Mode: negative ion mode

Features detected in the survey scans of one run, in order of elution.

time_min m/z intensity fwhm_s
17.23 353.201 8.4e0 4
17.23 338.757 8.4e0 4
17.23 337.197 6.6e0 7
17.23 311.165 5.1e0 3
17.23 407.266 2.1e1 4
17.23 808.645 8.1e0 4
17.24 293.172 1.9e1 7
17.24 473.259 1.7e1 6
17.24 150.890 1.4e1 10
17.24 264.166 1.0e1 3
17.25 325.181 3.3e1 5
17.25 220.820 2.0e1 7
17.25 692.520 1.7e1 5
17.25 219.820 1.2e1 3
17.25 727.472 9.2e0 4
17.26 118.902 3.4e1 4
17.26 573.420 1.6e1 5
17.26 197.807 1.4e1 7
17.26 178.840 1.0e1 3
17.26 180.838 5.1e0 7
17.27 655.484 1.2e1 5
17.27 797.422 4.3e0 4
17.28 493.353 1.1e1 6
17.28 220.824 1.9e1 6
17.28 759.609 8.1e0 3
17.28 859.569 5.1e0 4
17.29 160.917 8.1e0 10
17.30 182.987 1.7e1 6
17.30 219.828 1.4e1 5
17.30 138.889 7.1e0 5
17.31 466.335 2.7e1 9
17.31 132.899 2.5e1 10
17.32 201.855 3.7e1 15
17.32 407.260 2.6e1 2
17.32 713.168 2.5e1 4
17.32 150.886 1.4e1 6
17.32 486.293 1.0e1 3
17.32 795.540 8.1e0 6
17.33 162.835 1.6e1 5
17.33 232.820 1.4e1 6
17.33 125.927 1.4e1 10
17.34 325.183 3.4e1 8
17.34 368.969 1.0e1 10
17.34 152.883 8.1e0 5
17.34 700.489 2.6e1 4
17.34 682.532 2.1e1 5
17.34 233.159 5.1e0 4
17.35 691.523 2.8e1 4
17.36 184.867 1.8e1 5
17.36 145.924 1.7e1 6
17.36 202.860 1.3e1 6
17.36 337.194 8.1e0 3
17.36 779.445 5.1e0 4
17.37 683.492 2.7e1 3
17.37 473.269 2.0e1 6
17.37 915.670 1.4e1 5
17.38 925.215 3.3e1 20
17.38 655.467 1.5e1 6
17.38 1179.860 1.0e1 4
17.39 236.816 3.2e1 6
17.39 691.517 2.6e1 7
17.39 220.817 1.8e1 5
17.39 114.930 1.2e1 4
17.39 847.569 9.1e0 4
17.39 681.510 4.1e1 4
17.39 700.506 2.9e1 8
17.39 235.813 1.5e1 5
17.40 118.899 3.5e1 10
17.40 102.930 2.0e1 4
17.41 763.556 1.6e1 4
17.42 339.201 1.8e1 5
17.44 572.430 2.0e1 4
17.45 685.493 1.6e1 4
17.45 120.896 1.4e1 6
17.45 684.508 1.3e1 6
17.45 162.840 1.3e1 5
17.45 485.270 3.3e1 9
17.45 263.162 3.1e1 6
17.45 719.523 1.9e1 5
17.45 178.839 1.1e1 4
17.46 691.530 2.8e1 4
17.46 325.178 2.7e1 6
17.46 668.517 1.8e1 8
17.47 713.183 3.1e1 7
17.47 572.423 2.0e1 9
17.47 668.499 1.5e1 6
17.47 102.934 1.4e1 3
17.47 714.172 1.4e1 6
17.48 819.528 2.9e1 4
17.48 216.846 9.3e0 4
17.48 735.474 7.1e0 6
17.49 150.888 1.5e1 6
17.49 807.600 1.2e1 5
17.50 184.863 2.2e1 6
17.50 120.895 1.4e1 6
17.50 182.984 1.3e1 5
17.50 618.969 1.0e1 9
17.50 683.487 2.6e1 4
17.50 919.641 1.1e1 4
17.50 693.542 8.9e0 4
17.50 312.826 7.1e0 4
17.51 667.507 3.6e1 8
17.51 925.210 3.1e1 4
17.51 915.644 2.2e1 5
17.52 201.854 3.1e1 16
17.52 806.608 1.4e1 7
17.53 218.821 3.8e1 6
17.53 695.530 3.8e1 8
17.53 713.163 2.5e1 6
17.53 132.901 2.4e1 5
17.53 1029.561 1.7e1 3
17.53 197.805 1.6e1 4
17.53 195.814 1.2e1 3
17.54 485.278 4.1e1 30
17.54 573.182 1.0e1 3
17.55 737.573 1.7e1 7
17.55 102.930 1.3e1 4
17.55 395.264 9.1e0 6
17.56 714.162 1.5e1 8
17.56 763.569 1.4e1 5
17.56 751.603 8.1e0 5
17.56 695.541 3.5e1 6
17.56 885.679 2.2e1 5
17.56 687.503 8.1e0 4
17.57 733.459 6.3e0 4
17.58 136.861 2.1e1 6
17.59 917.647 1.9e1 3
17.59 486.281 1.1e1 5
17.59 312.833 7.1e0 4
17.60 692.531 2.1e1 4
17.60 425.090 1.1e1 3
17.60 168.984 6.1e0 5
17.61 225.794 3.3e1 3
17.61 805.606 2.4e1 12
17.61 314.731 2.1e1 4
17.61 141.923 1.5e1 6
17.61 931.636 1.2e1 3
17.62 473.251 3.0e1 7
17.62 205.872 1.0e1 4
17.63 530.429 1.5e1 4
17.64 468.315 1.2e1 4
17.64 169.836 9.1e0 5
17.65 573.169 2.2e1 4
17.65 132.924 1.6e1 8
17.65 145.926 1.2e1 4
17.66 137.892 1.6e1 10
17.66 222.833 1.6e1 4
17.66 645.524 9.7e0 5
17.67 223.023 1.1e1 6
17.67 833.574 1.5e1 4
17.67 614.403 8.1e0 4
17.69 225.796 1.7e1 3
17.69 725.464 6.1e0 4
17.71 714.496 8.1e0 4
17.72 467.311 2.2e1 3
17.72 119.942 1.2e1 5
17.72 212.838 1.1e1 3
17.72 481.330 4.0e1 8
17.72 184.865 1.2e1 4
17.72 118.933 1.0e1 3
17.73 667.514 2.0e1 5
17.73 901.666 1.7e1 6
17.73 763.549 1.1e1 6
17.73 141.929 8.6e0 5
17.74 473.257 3.0e1 4
17.74 805.609 2.8e1 8
17.74 684.500 1.5e1 6
17.74 223.835 9.8e0 4
17.74 752.596 5.1e0 3
17.75 637.132 1.2e1 5
17.75 653.485 1.1e1 4
17.75 1119.870 9.5e0 3
17.76 572.427 3.7e1 9
17.76 699.492 3.2e1 4
17.76 613.404 3.0e1 4
17.76 102.931 1.5e1 6
17.77 263.163 3.0e1 4
17.77 425.093 8.1e0 6
17.78 482.339 1.6e1 7
17.78 692.533 1.5e1 5
17.78 293.182 1.3e1 4
17.85 157.862 3.2e1 6
17.89 271.736 3.8e1 2
17.89 396.684 2.5e1 4
17.89 188.844 2.1e1 3
17.89 179.841 3.8e1 3
17.89 222.826 2.0e1 3
17.90 181.836 3.7e1 4
17.92 618.600 1.7e1 3
17.92 529.708 1.4e1 4
17.93 138.872 2.6e1 5
17.93 412.746 2.3e1 5
17.93 630.608 2.1e1 5
17.94 208.837 4.1e1 6
17.94 695.585 2.5e1 4
17.94 508.706 2.5e1 3
17.94 391.778 1.6e1 6
17.94 363.792 1.6e1 5
17.94 259.868 9.1e0 6
17.94 527.678 3.2e1 4
